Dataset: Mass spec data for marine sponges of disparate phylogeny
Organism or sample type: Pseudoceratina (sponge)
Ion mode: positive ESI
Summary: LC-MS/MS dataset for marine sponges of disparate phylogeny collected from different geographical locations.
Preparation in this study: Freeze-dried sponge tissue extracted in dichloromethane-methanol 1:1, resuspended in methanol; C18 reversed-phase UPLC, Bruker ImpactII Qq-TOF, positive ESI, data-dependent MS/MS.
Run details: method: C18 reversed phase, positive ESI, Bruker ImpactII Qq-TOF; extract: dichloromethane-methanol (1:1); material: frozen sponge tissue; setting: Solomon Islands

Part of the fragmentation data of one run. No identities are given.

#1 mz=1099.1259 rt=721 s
top: 110.0707	127.0972	1096.1237
high: 98.0708	1095.1277	1097.1260
mid: 111.0735	125.0816	128.1001	137.0817	378.9292	757.2301	1094.1245	1099.1240

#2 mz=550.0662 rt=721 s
top: 110.0708	184.0726	294.8781
high: 98.0709	127.0973	292.8802	296.8762	547.5655	548.0664	548.5644
mid: 242.9706	291.8549	295.8825	547.0674

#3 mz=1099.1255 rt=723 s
top: 110.0708	127.0973	1095.1282	1096.1245
high: 98.0710	1097.1268
mid: 111.0739	125.0817	128.0998	137.0817	378.9299	757.2308	1094.1249	1099.1246

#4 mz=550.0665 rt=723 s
top: 110.0710	184.0729	294.8783
high: 98.0712	127.0974	292.8805	296.8763	547.5659	548.0676	548.5652
mid: 242.9712	291.8548	295.8829	547.0687

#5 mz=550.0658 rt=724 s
top: 110.0708	184.0724	294.8779	296.8759	547.5651
high: 98.0707	127.0972	292.8803	548.0667	548.5647
mid: 240.9725	242.9706	291.8554	547.0680

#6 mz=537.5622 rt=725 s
top: 184.0726
high: 296.2938
mid: 86.0961	124.9994	185.0758
low: 104.1065	297.2969

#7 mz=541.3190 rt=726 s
top: 184.0726	296.2943
high: 110.0708	292.8808	538.3879	539.3213	541.3196
mid: 86.0963	124.9995	127.0974	185.0756	294.8780	297.2977	539.3892

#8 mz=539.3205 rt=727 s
top: 184.0729
high: 296.2946	539.3196
mid: 104.1058	185.0756	297.2971
low: 110.0707	124.9988

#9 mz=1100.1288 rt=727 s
top: 110.0707	127.0972	1096.1237	1097.1261
high: 98.0708	1098.1234
mid: 111.0738	125.0818	128.0997	137.0816	378.9299	757.2310
low: 376.9319	424.9350

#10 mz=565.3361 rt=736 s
top: 322.3100	565.3354
high: 323.3134
mid: 122.0708	198.9748	244.0328	246.0298	301.0897	303.0886
low: 200.9724

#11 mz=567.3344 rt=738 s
top: 322.3096	565.3350	567.3342
high: 323.3133
mid: 122.0707	200.9731	244.0315	246.0314	294.8793	301.0909	303.0891
low: 198.9740

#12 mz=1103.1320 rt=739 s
top: 110.0709	112.0864	127.0974
high: 95.0598
mid: 98.0706	122.0706	137.0817	141.1129	374.9334	376.9303	516.0063	552.4025	1099.1234	1103.1332
